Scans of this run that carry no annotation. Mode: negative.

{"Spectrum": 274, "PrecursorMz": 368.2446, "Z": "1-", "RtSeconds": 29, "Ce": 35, "ions": [[75.9305, 24], [87.9186, 21], [120.8504, 19], [199.0446, 29], [224.0760, 100], [296.0966, 73], [324.0914, 100]]}

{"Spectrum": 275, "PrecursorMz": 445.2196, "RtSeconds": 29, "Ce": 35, "ions": [[68.9952, 35], [100.1304, 5], [112.9849, 100], [319.0081, 6], [320.3777, 6], [329.9696, 6], [331.0450, 6]]}

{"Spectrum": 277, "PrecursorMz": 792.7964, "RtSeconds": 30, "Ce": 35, "ions": [[102.9394, 71], [254.3067, 81], [274.2936, 85], [442.5163, 87], [634.5919, 100]]}

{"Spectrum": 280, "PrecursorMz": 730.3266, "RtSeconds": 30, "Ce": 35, "ions": [[100.9335, 100], [115.9205, 71], [130.9019, 57], [158.9752, 71], [175.9808, 55], [310.6797, 54], [319.8703, 60], [451.6585, 65], [462.2877, 94], [520.8228, 60]]}

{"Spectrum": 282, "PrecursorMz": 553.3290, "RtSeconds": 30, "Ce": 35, "ions": [[84.1091, 52], [125.8981, 56], [158.9746, 100], [179.0296, 58], [217.0458, 62], [270.9200, 54], [296.7948, 61]]}

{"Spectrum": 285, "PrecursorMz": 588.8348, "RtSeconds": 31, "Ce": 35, "ions": [[173.4085, 100], [248.9593, 25], [316.9462, 59], [384.8731, 48], [384.9322, 22], [452.8593, 50], [452.9210, 31], [474.8522, 21], [520.8467, 49], [542.8381, 22]]}

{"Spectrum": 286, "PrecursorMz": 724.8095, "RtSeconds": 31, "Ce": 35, "ions": [[112.9709, 59], [153.0976, 46], [248.9002, 84], [303.1798, 53], [316.8869, 100], [468.7473, 63], [479.2189, 49]]}

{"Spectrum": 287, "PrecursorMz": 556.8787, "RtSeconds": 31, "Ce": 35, "ions": [[155.9575, 74], [246.2460, 84], [252.2233, 74], [327.1843, 83], [424.5035, 80], [425.9236, 100]]}

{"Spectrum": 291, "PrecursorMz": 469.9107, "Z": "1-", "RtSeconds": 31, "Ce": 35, "ions": [[77.0120, 36], [121.0743, 46], [129.9750, 100], [184.8999, 36], [382.1856, 39], [409.3341, 40]]}

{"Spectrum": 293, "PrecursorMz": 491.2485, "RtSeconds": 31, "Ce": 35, "ions": [[99.9253, 8], [100.9330, 100], [115.9201, 46], [158.9745, 66], [162.0661, 8], [331.2658, 12], [382.3492, 8], [423.0816, 9], [441.8626, 8], [445.3516, 11]]}

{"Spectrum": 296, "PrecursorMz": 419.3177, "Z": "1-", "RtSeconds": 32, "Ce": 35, "ions": [[89.0239, 100], [107.0475, 24], [148.9559, 26], [261.7733, 19], [357.2809, 28]]}

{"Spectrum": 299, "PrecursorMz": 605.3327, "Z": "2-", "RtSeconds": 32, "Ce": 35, "ions": [[147.2979, 18], [147.3078, 46], [147.3178, 30], [147.3285, 14], [147.3360, 17], [158.9744, 39], [173.4065, 100], [288.0515, 16], [665.8815, 15], [912.0304, 17]]}

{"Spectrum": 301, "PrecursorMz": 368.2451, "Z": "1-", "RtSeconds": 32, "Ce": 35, "ions": [[165.1736, 13], [183.0496, 25], [199.0443, 26], [199.1925, 16], [224.0758, 40], [268.0661, 18], [296.0968, 38], [296.8683, 16], [324.0918, 100]]}

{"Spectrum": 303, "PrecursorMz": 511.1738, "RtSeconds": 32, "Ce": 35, "ions": [[74.9454, 27], [102.9563, 77], [222.8238, 27], [229.9859, 30], [271.9387, 39], [315.0603, 58], [333.0716, 89], [465.1685, 100]]}

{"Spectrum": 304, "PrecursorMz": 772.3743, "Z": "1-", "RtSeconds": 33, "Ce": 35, "ions": [[100.9329, 98], [115.9202, 62], [158.9741, 100], [177.8141, 58], [182.9522, 61], [191.9244, 51], [217.8378, 53], [336.1531, 65], [462.2829, 86], [587.1436, 75]]}

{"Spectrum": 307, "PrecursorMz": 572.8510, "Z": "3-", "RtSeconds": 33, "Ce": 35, "ions": [[173.4064, 100], [210.4386, 11], [234.3925, 9], [252.0511, 9], [288.5512, 11], [334.0751, 13], [368.8913, 12], [526.3344, 18], [1191.6742, 12], [1651.6149, 12]]}

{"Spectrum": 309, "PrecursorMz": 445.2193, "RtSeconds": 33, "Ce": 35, "ions": [[68.9952, 34], [112.9849, 100], [149.9515, 6], [164.1967, 5], [173.8311, 6], [240.8688, 6], [240.9271, 9], [243.7829, 6]]}

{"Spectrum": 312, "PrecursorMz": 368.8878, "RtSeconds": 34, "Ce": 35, "ions": [[152.8105, 32], [164.9265, 100], [259.8078, 33], [282.1799, 31], [290.3207, 35], [316.3005, 33], [325.0941, 37], [328.2332, 32], [344.8201, 35], [357.4131, 40]]}

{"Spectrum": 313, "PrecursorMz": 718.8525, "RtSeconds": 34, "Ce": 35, "ions": [[137.0222, 65], [242.9443, 70], [308.7635, 73], [310.8700, 100], [366.1599, 59], [457.7269, 74], [534.3041, 64], [546.6202, 65], [652.9800, 59]]}

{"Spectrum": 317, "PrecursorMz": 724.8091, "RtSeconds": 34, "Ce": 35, "ions": [[112.9857, 57], [116.9681, 49], [118.9296, 46], [174.8438, 58], [248.8989, 100], [316.8860, 95], [452.8628, 79], [520.8540, 51], [521.4173, 57], [558.7094, 51]]}

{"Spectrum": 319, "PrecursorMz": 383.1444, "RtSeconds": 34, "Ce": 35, "ions": [[191.7763, 98], [193.2341, 100], [274.0908, 86], [274.2493, 91], [278.8167, 99], [301.8998, 87], [361.9483, 100], [361.9762, 97]]}

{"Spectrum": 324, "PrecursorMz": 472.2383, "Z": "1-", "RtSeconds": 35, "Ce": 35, "ions": [[73.3128, 10], [75.8601, 10], [84.1658, 8], [136.4954, 9], [173.4056, 100], [183.5726, 11], [221.2428, 10], [241.0703, 10], [385.0366, 10], [423.5916, 10]]}

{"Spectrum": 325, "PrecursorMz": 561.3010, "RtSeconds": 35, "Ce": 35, "ions": [[112.9847, 100], [153.8111, 35], [211.1256, 43], [288.9351, 39], [361.9716, 38]]}

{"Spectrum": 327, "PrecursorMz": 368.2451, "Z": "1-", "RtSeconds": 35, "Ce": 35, "ions": [[90.8662, 16], [159.0869, 17], [169.8512, 18], [183.0495, 19], [199.0440, 41], [224.0757, 70], [268.0656, 25], [276.2095, 19], [296.0966, 86], [324.0918, 100]]}

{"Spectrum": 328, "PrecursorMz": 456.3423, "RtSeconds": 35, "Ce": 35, "ions": [[96.9401, 26], [119.0701, 25], [243.9174, 25], [392.2345, 99], [410.2458, 100]]}

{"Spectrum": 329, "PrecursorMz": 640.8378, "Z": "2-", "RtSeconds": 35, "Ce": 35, "ions": [[149.9095, 8], [167.5673, 9], [171.2803, 8], [173.4054, 100], [216.0646, 12], [227.5154, 8], [234.3325, 9], [387.9912, 9], [400.1479, 9], [961.9655, 11]]}

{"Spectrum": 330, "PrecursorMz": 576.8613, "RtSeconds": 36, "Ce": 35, "ions": [[89.9152, 19], [157.2015, 21], [174.9554, 57], [218.1940, 20], [250.1528, 19], [260.9788, 22], [283.3001, 19], [304.9125, 100], [378.6710, 20], [422.8697, 20]]}

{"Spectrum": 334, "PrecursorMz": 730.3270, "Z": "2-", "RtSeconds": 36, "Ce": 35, "ions": [[158.9746, 10], [173.4083, 100], [285.1533, 11], [337.2380, 10], [356.2210, 9], [462.2848, 19], [489.4101, 10], [684.4319, 23], [810.6068, 10], [1460.2969, 11]]}

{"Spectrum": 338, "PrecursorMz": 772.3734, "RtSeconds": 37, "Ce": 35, "ions": [[100.9329, 47], [115.9201, 29], [132.0023, 28], [153.0531, 27], [158.9744, 100], [316.0665, 27], [364.0401, 30], [408.8538, 30], [462.2841, 52], [684.4213, 38]]}

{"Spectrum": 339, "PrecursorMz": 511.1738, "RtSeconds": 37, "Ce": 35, "ions": [[92.9398, 28], [102.9561, 43], [112.9852, 49], [204.9119, 29], [238.9300, 35], [315.0609, 36], [333.0722, 87], [349.1440, 25], [427.3726, 26], [465.1694, 100]]}

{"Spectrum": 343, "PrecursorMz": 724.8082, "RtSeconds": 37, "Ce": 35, "ions": [[152.9087, 35], [155.8205, 36], [248.9002, 100], [316.8878, 80], [316.9469, 39], [384.8773, 36], [395.0416, 39], [520.8517, 43], [572.3560, 38], [688.9252, 38]]}

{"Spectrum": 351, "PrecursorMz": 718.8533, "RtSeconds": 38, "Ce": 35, "ions": [[104.9543, 49], [105.9409, 46], [120.8990, 46], [174.9561, 100], [233.9755, 53], [242.9441, 57], [282.9491, 49], [310.9317, 55], [512.5411, 59], [613.8455, 58]]}

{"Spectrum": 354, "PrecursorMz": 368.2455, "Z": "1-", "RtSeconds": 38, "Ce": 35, "ions": [[111.0525, 17], [224.0760, 56], [228.7662, 20], [264.0343, 22], [268.0662, 28], [296.0970, 52], [324.0917, 100]]}

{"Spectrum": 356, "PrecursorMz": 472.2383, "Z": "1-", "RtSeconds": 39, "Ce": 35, "ions": [[87.0686, 89], [102.0879, 99], [132.0600, 91], [143.1799, 99], [151.1029, 93], [200.2272, 100], [287.0068, 89]]}

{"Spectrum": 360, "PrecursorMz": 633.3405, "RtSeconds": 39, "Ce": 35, "ions": [[106.9796, 76], [210.7675, 86], [281.2483, 82], [308.1074, 86], [310.0928, 76], [331.8072, 82], [395.7664, 80], [465.5250, 82], [496.3806, 92], [516.1317, 100]]}

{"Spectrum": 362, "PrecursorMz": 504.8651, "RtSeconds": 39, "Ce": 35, "ions": [[74.0980, 39], [109.1023, 42], [151.8787, 42], [164.9265, 100], [260.1478, 43], [285.9713, 45], [411.2025, 44]]}

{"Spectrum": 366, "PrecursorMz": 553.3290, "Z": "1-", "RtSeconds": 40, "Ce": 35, "ions": [[100.9330, 100], [113.0833, 76], [155.8707, 76], [162.8784, 73], [171.1450, 76], [242.9375, 81], [283.9822, 71], [365.7874, 75], [460.3253, 76], [532.3672, 78]]}

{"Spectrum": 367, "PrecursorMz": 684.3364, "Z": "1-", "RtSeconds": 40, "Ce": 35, "ions": [[91.0329, 70], [124.0309, 89], [151.0922, 91], [175.0638, 87], [251.1808, 95], [327.1792, 94], [673.1003, 100]]}

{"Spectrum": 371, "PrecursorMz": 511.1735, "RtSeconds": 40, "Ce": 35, "ions": [[102.9563, 71], [112.9850, 34], [177.9458, 23], [238.8695, 40], [238.9301, 31], [306.9154, 29], [315.0623, 26], [333.0720, 100], [431.0699, 23], [465.1690, 83]]}

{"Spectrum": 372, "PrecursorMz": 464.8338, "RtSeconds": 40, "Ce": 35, "ions": [[73.0986, 23], [87.9955, 25], [106.1440, 27], [166.9924, 24], [260.8719, 100], [328.8592, 78]]}

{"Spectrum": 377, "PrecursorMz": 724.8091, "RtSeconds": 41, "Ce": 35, "ions": [[173.4059, 100], [248.3066, 11], [316.9465, 12], [384.8756, 10], [452.9208, 14], [520.8489, 22], [588.8333, 10], [588.8965, 10], [656.8218, 10], [724.8135, 14]]}

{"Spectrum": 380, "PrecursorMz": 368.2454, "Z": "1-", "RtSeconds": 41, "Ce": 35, "ions": [[187.0814, 15], [199.0443, 25], [224.0759, 45], [266.0139, 18], [268.0656, 27], [296.0961, 46], [307.6683, 15], [324.0920, 100], [330.9410, 18]]}

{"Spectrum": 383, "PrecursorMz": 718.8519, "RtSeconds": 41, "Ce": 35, "ions": [[174.9561, 100], [209.8911, 52], [213.0004, 48], [346.3419, 57], [505.0713, 57], [549.8790, 54], [672.3674, 53]]}

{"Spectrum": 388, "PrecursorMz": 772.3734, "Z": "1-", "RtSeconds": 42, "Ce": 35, "ions": [[112.8951, 36], [140.8817, 30], [161.1477, 35], [225.2070, 40], [525.8126, 52], [564.3370, 50], [594.3809, 100]]}

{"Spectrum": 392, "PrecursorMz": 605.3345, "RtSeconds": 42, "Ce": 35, "ions": [[100.9330, 80], [111.9762, 24], [115.9200, 66], [158.9746, 100], [300.7426, 23], [499.8505, 28]]}

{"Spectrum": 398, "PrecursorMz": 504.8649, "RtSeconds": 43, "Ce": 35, "ions": [[90.0920, 72], [131.9452, 61], [164.9262, 100], [207.9382, 66], [232.9133, 70], [246.1664, 69], [326.3085, 63], [401.2991, 64], [401.3323, 74], [414.3188, 70]]}

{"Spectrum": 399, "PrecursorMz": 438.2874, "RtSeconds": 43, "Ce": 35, "ions": [[84.0255, 100], [101.8902, 83], [190.1578, 87], [298.3027, 93]]}

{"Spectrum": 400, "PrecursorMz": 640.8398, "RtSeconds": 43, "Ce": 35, "ions": [[103.8968, 69], [133.0572, 71], [164.0026, 71], [169.8810, 71], [185.8189, 82], [189.2028, 78], [223.8577, 83], [403.2052, 80], [440.9037, 81], [566.2708, 100]]}

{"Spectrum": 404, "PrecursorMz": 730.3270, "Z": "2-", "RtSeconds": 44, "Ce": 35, "ions": [[158.9747, 41], [160.5917, 17], [173.4011, 91], [173.4108, 100], [462.2861, 26], [552.3365, 34], [573.6720, 17], [594.3768, 30], [684.4305, 47], [832.9402, 18]]}

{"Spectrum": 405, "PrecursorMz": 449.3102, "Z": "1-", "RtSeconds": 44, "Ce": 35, "ions": [[120.9468, 86], [122.1434, 93], [181.7853, 87], [338.3638, 92], [339.3015, 100]]}

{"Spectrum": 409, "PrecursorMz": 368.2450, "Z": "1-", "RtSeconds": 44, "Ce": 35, "ions": [[207.9088, 22], [224.0757, 90], [266.0996, 27], [268.0659, 24], [296.0971, 39], [324.0919, 100], [352.8514, 24]]}

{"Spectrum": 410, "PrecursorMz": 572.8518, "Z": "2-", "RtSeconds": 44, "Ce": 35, "ions": [[147.2891, 23], [147.2981, 35], [147.3082, 40], [147.3176, 65], [147.3269, 28], [173.4000, 31], [173.4091, 100], [184.8020, 19], [300.9054, 28], [895.6532, 23]]}

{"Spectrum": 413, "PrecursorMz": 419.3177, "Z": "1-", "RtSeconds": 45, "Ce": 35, "ions": [[89.0239, 100], [124.1114, 17], [148.9559, 21], [262.1166, 18]]}

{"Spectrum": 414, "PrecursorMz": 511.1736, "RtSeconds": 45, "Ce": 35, "ions": [[102.9562, 70], [112.9849, 23], [238.8691, 29], [238.9300, 26], [306.8570, 23], [306.9181, 25], [315.0608, 38], [333.0717, 100], [361.8501, 21], [465.1674, 84]]}

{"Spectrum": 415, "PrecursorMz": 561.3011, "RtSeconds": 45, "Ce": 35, "ions": [[104.8777, 80], [112.9851, 77], [272.1958, 65], [288.9352, 100], [291.0051, 78], [318.1999, 67], [345.0440, 69], [434.8863, 72], [479.8078, 78]]}

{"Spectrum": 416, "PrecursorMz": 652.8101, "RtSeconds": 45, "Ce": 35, "ions": [[133.0830, 90], [172.0655, 83], [206.0279, 85], [312.8726, 100], [348.8720, 87], [396.8990, 85], [501.8578, 89], [569.0695, 91]]}

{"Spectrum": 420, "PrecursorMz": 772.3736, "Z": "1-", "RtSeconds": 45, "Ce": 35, "ions": [[158.9748, 71], [350.6984, 50], [364.8922, 59], [375.2552, 55], [411.8354, 54], [462.2813, 64], [486.3102, 53], [569.7465, 53], [594.3834, 100], [668.2452, 55]]}

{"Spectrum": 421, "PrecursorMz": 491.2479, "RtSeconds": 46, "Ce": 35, "ions": [[76.8824, 9], [96.9508, 7], [100.9330, 100], [115.9200, 53], [158.9747, 68], [240.0620, 8], [240.9118, 8], [331.2661, 8], [348.7113, 8], [457.8494, 8]]}

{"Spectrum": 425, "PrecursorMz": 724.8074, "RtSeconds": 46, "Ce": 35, "ions": [[84.9328, 61], [121.8338, 56], [182.1609, 59], [214.1870, 60], [248.8996, 100], [261.8206, 54], [370.3235, 56], [384.8752, 55], [452.8606, 60], [520.8522, 98]]}

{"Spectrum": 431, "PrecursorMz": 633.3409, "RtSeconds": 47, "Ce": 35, "ions": [[84.9583, 75], [104.1355, 79], [147.0861, 84], [173.0279, 78], [224.0221, 80], [309.0775, 82], [334.3175, 74], [433.1277, 100]]}

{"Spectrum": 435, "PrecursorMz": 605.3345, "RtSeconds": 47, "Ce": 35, "ions": [[87.9083, 19], [100.9331, 100], [115.9200, 81], [158.9747, 74], [268.1388, 23], [344.6589, 23]]}

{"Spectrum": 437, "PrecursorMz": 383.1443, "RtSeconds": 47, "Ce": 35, "ions": [[66.8994, 62], [84.0088, 100], [91.0704, 55], [96.0715, 53]]}

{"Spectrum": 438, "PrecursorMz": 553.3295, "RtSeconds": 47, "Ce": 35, "ions": [[100.9330, 100], [112.9849, 45], [158.9748, 96], [164.0839, 33], [249.1868, 42], [336.7229, 36], [376.7751, 38]]}

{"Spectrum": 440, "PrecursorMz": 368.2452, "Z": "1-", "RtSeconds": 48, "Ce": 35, "ions": [[84.0900, 19], [110.8964, 22], [199.0444, 34], [224.0758, 41], [252.0661, 21], [268.0653, 28], [272.0485, 20], [296.0967, 68], [324.0918, 100]]}

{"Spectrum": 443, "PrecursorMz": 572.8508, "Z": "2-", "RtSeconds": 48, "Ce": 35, "ions": [[147.2226, 18], [147.2914, 16], [147.3001, 16], [147.3096, 49], [147.3197, 27], [147.3290, 29], [173.4063, 100], [174.9549, 21], [368.8903, 18], [767.0751, 18]]}

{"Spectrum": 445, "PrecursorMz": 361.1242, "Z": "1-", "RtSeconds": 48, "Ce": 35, "ions": [[61.9878, 100], [65.8495, 6], [80.3462, 6], [95.6604, 6], [130.5951, 6], [161.2853, 6], [173.4018, 17], [173.4111, 24], [264.5938, 7], [292.9204, 6]]}

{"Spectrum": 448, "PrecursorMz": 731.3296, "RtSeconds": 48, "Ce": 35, "ions": [[84.9338, 56], [100.9334, 94], [132.1763, 58], [254.9175, 100], [553.3434, 73], [637.7354, 59], [645.2184, 64]]}

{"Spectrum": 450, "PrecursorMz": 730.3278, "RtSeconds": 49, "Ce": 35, "ions": [[100.9335, 87], [115.9204, 49], [143.0892, 45], [158.9755, 100], [329.0564, 48], [462.2860, 78], [552.3367, 68], [594.3836, 84], [648.8502, 44], [684.4337, 83]]}

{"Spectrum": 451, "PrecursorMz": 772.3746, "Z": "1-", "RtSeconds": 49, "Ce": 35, "ions": [[100.9331, 90], [115.9202, 56], [158.9746, 100], [217.8943, 45], [235.7700, 54], [363.0499, 52], [400.6504, 54], [422.3752, 53], [508.7470, 57], [648.5591, 53]]}

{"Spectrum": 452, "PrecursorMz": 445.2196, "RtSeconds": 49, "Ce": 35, "ions": [[68.9952, 34], [104.9536, 7], [112.9849, 100], [283.9358, 6], [303.7566, 6], [313.2145, 7], [324.3930, 5]]}

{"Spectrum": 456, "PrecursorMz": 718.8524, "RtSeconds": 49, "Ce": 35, "ions": [[85.0995, 53], [92.0837, 54], [117.0920, 63], [174.9555, 100], [242.9431, 69], [262.7932, 64], [310.8696, 94], [348.3577, 54], [524.2003, 55], [630.0306, 61]]}

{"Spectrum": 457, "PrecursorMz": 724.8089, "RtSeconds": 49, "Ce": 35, "ions": [[105.0740, 32], [120.0803, 34], [135.9565, 35], [224.7656, 35], [248.9007, 100], [248.9607, 35], [264.1325, 36], [276.1793, 39], [316.8877, 61], [557.6619, 35]]}

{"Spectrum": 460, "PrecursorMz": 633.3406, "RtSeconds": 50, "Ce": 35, "ions": [[215.9054, 100], [270.2726, 87], [279.2824, 90], [314.2208, 87], [522.6167, 84]]}

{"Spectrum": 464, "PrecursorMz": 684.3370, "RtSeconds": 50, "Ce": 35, "ions": [[112.9849, 100], [231.7611, 49], [231.8410, 46], [283.3556, 44], [283.7323, 42], [291.7964, 49], [501.8675, 46], [506.3201, 47], [522.0768, 43], [633.1907, 47]]}

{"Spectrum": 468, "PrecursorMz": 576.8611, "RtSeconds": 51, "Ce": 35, "ions": [[76.0280, 23], [92.9274, 25], [96.0405, 27], [174.9552, 81], [189.0704, 25], [259.0437, 24], [304.9121, 100], [463.3032, 27]]}

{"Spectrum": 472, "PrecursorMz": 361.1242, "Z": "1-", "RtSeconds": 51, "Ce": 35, "ions": [[61.9879, 100], [96.0547, 7], [242.9955, 6], [325.2218, 7]]}

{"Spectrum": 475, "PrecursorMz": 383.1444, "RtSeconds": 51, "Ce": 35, "ions": [[75.9633, 51], [84.0085, 100], [191.0141, 55], [191.1831, 57], [321.6987, 56]]}

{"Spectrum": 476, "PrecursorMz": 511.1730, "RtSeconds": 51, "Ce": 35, "ions": [[102.9564, 51], [114.9358, 21], [120.8353, 23], [132.9149, 21], [170.9434, 36], [213.2102, 23], [238.9302, 32], [306.8562, 27], [333.0708, 56], [465.1686, 100]]}

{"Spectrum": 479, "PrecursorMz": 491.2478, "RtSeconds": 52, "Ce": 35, "ions": [[100.9330, 100], [115.9200, 72], [154.9608, 14], [158.9746, 88], [159.8325, 13]]}

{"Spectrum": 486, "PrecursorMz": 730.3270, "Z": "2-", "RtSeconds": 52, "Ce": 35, "ions": [[158.9748, 10], [173.4044, 100], [345.9854, 9], [462.2843, 15], [530.0773, 9], [552.3342, 22], [601.1487, 9], [637.5716, 9], [684.4308, 12], [813.9947, 10]]}

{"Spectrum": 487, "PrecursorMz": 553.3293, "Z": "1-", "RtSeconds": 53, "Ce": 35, "ions": [[73.9018, 43], [96.0271, 42], [100.9331, 79], [115.9202, 63], [143.9560, 39], [158.9749, 100], [308.0880, 49]]}

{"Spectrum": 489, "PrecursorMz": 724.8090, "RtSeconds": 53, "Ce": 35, "ions": [[90.9829, 45], [101.8846, 45], [248.8997, 100], [301.9768, 52], [384.8751, 68], [390.7283, 51], [452.8618, 56], [483.5054, 47], [580.1774, 45], [632.7117, 52]]}

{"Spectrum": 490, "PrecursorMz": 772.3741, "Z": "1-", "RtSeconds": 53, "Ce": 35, "ions": [[100.9329, 62], [140.9948, 40], [158.9743, 100], [169.0778, 45], [257.9453, 51], [285.8640, 57], [462.2868, 62], [594.3806, 68]]}

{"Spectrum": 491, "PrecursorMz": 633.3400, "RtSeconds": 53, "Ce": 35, "ions": [[92.9335, 96], [190.0411, 100], [201.7605, 99], [223.7794, 97], [273.8522, 94], [356.0008, 86], [488.9756, 89], [522.1149, 100], [567.6425, 97]]}

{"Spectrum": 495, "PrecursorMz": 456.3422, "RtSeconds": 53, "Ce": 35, "ions": [[147.9051, 29], [249.1893, 42], [392.2332, 89], [402.4042, 38], [410.2455, 100]]}

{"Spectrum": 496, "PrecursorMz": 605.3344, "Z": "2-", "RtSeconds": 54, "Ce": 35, "ions": [[115.9200, 24], [158.9746, 42], [173.4033, 100], [173.4124, 22], [232.8137, 14], [257.8665, 12], [336.4251, 13], [588.8944, 12], [997.5204, 13], [1009.6937, 13]]}

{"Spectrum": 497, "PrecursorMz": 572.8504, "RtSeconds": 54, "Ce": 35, "ions": [[102.8826, 57], [112.1542, 62], [147.8416, 71], [174.9555, 100], [187.1482, 74], [384.7303, 68], [404.1798, 61]]}

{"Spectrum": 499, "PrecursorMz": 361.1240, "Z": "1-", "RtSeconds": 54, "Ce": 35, "ions": [[61.9878, 100], [65.0744, 6], [89.0758, 5], [285.8538, 6], [312.1878, 5], [357.9280, 6]]}

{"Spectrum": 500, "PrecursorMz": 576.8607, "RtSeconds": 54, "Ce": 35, "ions": [[84.0656, 29], [152.8725, 28], [174.9551, 83], [177.1983, 32], [189.9722, 27], [259.0086, 31], [286.0209, 31], [304.9118, 100], [365.1731, 29], [476.3148, 32]]}

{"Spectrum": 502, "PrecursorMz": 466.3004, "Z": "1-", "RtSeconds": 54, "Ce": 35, "ions": [[86.8891, 100], [105.1193, 92], [196.9073, 92], [211.2239, 87], [438.1920, 94]]}

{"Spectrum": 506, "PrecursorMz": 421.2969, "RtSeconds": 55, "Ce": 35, "ions": [[89.0238, 100], [101.0330, 26], [117.0563, 22], [193.2216, 22], [284.9293, 28], [289.8694, 24], [357.2831, 46], [375.2737, 36]]}

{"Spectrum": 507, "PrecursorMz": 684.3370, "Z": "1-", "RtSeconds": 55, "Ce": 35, "ions": [[87.1005, 33], [112.9847, 100], [345.8533, 41], [418.3902, 37], [426.9782, 40], [465.8045, 35], [469.6935, 37], [506.3226, 34], [681.6058, 37]]}

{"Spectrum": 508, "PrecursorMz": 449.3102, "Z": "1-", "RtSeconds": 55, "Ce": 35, "ions": [[80.0019, 63], [94.8760, 55], [118.0697, 71], [127.1511, 60], [156.8525, 60], [246.8837, 100], [446.9290, 62]]}

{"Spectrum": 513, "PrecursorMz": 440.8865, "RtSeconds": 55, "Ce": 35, "ions": [[146.9606, 29], [174.9553, 76], [206.8625, 23], [224.8343, 23], [225.1752, 23], [283.9517, 23], [304.9130, 100]]}

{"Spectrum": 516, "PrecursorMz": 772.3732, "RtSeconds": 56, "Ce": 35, "ions": [[158.9742, 97], [180.9564, 57], [424.7152, 60], [462.2822, 100], [502.6072, 63], [541.3156, 62], [557.0970, 60], [586.7350, 77], [594.3797, 95], [704.1667, 70]]}

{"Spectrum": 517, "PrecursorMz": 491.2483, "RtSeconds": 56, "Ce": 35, "ions": [[100.9330, 100], [115.9200, 65], [158.9465, 13], [158.9745, 74], [269.8109, 12], [403.9659, 12], [428.4488, 12], [445.3518, 13], [468.1484, 14], [481.4267, 13]]}

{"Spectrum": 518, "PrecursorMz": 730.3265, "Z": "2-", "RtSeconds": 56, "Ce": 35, "ions": [[158.9747, 17], [173.4077, 100], [486.9362, 9], [552.3334, 17], [594.3815, 12], [684.4313, 21], [820.3735, 10], [975.0864, 9], [1135.2400, 10], [1347.6628, 10]]}

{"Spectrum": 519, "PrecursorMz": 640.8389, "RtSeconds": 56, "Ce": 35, "ions": [[122.9923, 66], [124.1634, 65], [174.9552, 100], [340.2379, 66], [349.7672, 68], [381.1209, 73], [451.4576, 58], [464.7983, 72], [467.9156, 62]]}

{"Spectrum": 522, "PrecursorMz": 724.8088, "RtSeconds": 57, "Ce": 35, "ions": [[101.9216, 48], [112.0074, 44], [115.9602, 45], [214.9799, 46], [248.8998, 69], [300.9889, 53], [452.8625, 100]]}

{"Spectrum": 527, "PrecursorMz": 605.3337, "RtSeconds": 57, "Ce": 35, "ions": [[100.9330, 86], [112.9849, 27], [115.9202, 36], [158.9683, 19], [158.9746, 100], [213.8442, 18], [300.3014, 18], [319.7592, 19], [384.9768, 19], [538.2180, 21]]}

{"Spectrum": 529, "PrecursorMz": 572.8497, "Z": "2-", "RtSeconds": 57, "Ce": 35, "ions": [[147.2945, 28], [147.3044, 32], [147.3140, 77], [147.3228, 27], [147.3330, 27], [164.9269, 25], [173.4026, 100], [173.4117, 34], [291.4160, 24], [896.7585, 23]]}

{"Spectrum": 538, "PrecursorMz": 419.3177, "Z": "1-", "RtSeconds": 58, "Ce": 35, "ions": [[89.0239, 100], [148.9560, 62], [166.9848, 21], [227.2849, 23], [284.9298, 25], [345.9024, 24], [357.2803, 25], [375.2742, 47]]}

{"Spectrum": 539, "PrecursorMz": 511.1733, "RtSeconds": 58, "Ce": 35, "ions": [[102.9562, 100], [196.0438, 21], [238.8697, 36], [248.8982, 28], [249.9453, 24], [259.1335, 25], [306.9164, 35], [333.0718, 89], [452.5459, 23], [465.1684, 70]]}

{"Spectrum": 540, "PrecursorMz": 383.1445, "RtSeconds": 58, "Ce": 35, "ions": [[73.0520, 34], [84.0085, 100], [128.1452, 36], [178.8966, 39], [324.0632, 32]]}

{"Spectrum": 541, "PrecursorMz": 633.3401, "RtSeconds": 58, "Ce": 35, "ions": [[138.1657, 89], [143.1442, 84], [151.0410, 79], [184.8384, 100], [206.2092, 92], [214.8984, 84], [220.1866, 79], [224.9735, 76]]}

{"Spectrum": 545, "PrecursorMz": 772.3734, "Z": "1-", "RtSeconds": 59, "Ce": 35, "ions": [[100.9327, 77], [158.9743, 84], [194.0621, 67], [262.2402, 69], [267.8756, 81], [355.1830, 73], [429.0829, 86], [462.2823, 94], [712.0345, 100], [737.5388, 75]]}

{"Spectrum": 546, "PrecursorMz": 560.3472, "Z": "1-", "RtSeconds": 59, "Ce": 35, "ions": [[112.9851, 28], [147.2946, 23], [147.3051, 27], [147.3141, 65], [147.3236, 35], [147.3327, 23], [173.4035, 100], [173.4125, 29], [220.6424, 20], [343.6015, 18]]}

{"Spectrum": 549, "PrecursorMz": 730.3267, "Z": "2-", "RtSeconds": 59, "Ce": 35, "ions": [[154.9897, 13], [158.9748, 15], [173.4015, 100], [173.4115, 91], [198.6465, 14], [462.2820, 24], [502.1642, 17], [552.3350, 18], [594.3787, 20], [684.4315, 39]]}

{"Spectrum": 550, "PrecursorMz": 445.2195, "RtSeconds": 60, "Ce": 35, "ions": [[68.9952, 38], [104.9534, 8], [106.0313, 6], [112.9849, 100], [118.8932, 6], [226.0592, 6], [235.9526, 7], [240.9409, 6], [380.9776, 7], [438.4763, 7]]}

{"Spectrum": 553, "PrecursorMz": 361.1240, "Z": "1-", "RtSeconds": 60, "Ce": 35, "ions": [[61.9878, 100], [69.0631, 6], [91.9010, 5], [139.9624, 5], [141.9101, 5], [152.9643, 6], [161.0578, 6], [308.2681, 5], [326.8491, 6]]}

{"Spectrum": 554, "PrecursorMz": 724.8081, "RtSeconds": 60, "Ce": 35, "ions": [[107.9567, 50], [112.9857, 69], [123.8612, 50], [138.9595, 45], [248.8996, 100], [316.8874, 87], [433.3618, 46], [452.8634, 56], [560.4620, 43], [624.9457, 54]]}

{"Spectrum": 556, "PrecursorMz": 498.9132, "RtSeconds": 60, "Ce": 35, "ions": [[83.9180, 49], [226.9647, 100], [381.2494, 60], [460.1329, 67]]}

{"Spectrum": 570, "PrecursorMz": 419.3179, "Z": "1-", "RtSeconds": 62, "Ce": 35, "ions": [[89.0238, 100], [148.9560, 67], [231.2155, 30], [284.9305, 51], [357.2819, 66]]}

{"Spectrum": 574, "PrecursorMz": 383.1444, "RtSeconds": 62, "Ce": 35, "ions": [[88.9329, 82], [124.8657, 100], [167.0100, 85], [211.9592, 83]]}

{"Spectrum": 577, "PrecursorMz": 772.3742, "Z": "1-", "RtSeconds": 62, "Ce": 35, "ions": [[87.9487, 43], [92.8812, 43], [100.9330, 64], [158.9748, 73], [161.8488, 70], [172.1501, 68], [325.2116, 98], [348.0457, 100], [462.2839, 100], [728.9801, 86]]}

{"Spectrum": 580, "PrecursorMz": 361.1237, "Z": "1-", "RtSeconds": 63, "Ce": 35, "ions": [[61.9878, 100], [65.6232, 6], [71.2713, 7], [71.5641, 7], [100.2570, 7], [114.3890, 6], [173.4002, 23], [173.4096, 59], [216.9506, 6], [284.7674, 6]]}

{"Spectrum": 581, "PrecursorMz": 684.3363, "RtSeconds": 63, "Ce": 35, "ions": [[112.9848, 100], [154.1302, 39], [213.7957, 34], [480.8303, 32], [569.0689, 30]]}

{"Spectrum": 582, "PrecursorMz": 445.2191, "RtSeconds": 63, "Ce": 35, "ions": [[68.9952, 40], [104.9534, 10], [112.9849, 100], [139.8328, 5], [153.9707, 5], [165.1876, 5], [219.1155, 5], [239.1987, 5], [272.7639, 5], [422.3943, 4]]}

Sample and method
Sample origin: Homo sapiens
MS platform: Obitrap ID-X Tribrid
Run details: clinical group: deceased body donor; decomposition stage: Skeletonised; time: 872 days post-mortem; material: tibial bone; method: HILIC, negative ESI, metabolomics
Study: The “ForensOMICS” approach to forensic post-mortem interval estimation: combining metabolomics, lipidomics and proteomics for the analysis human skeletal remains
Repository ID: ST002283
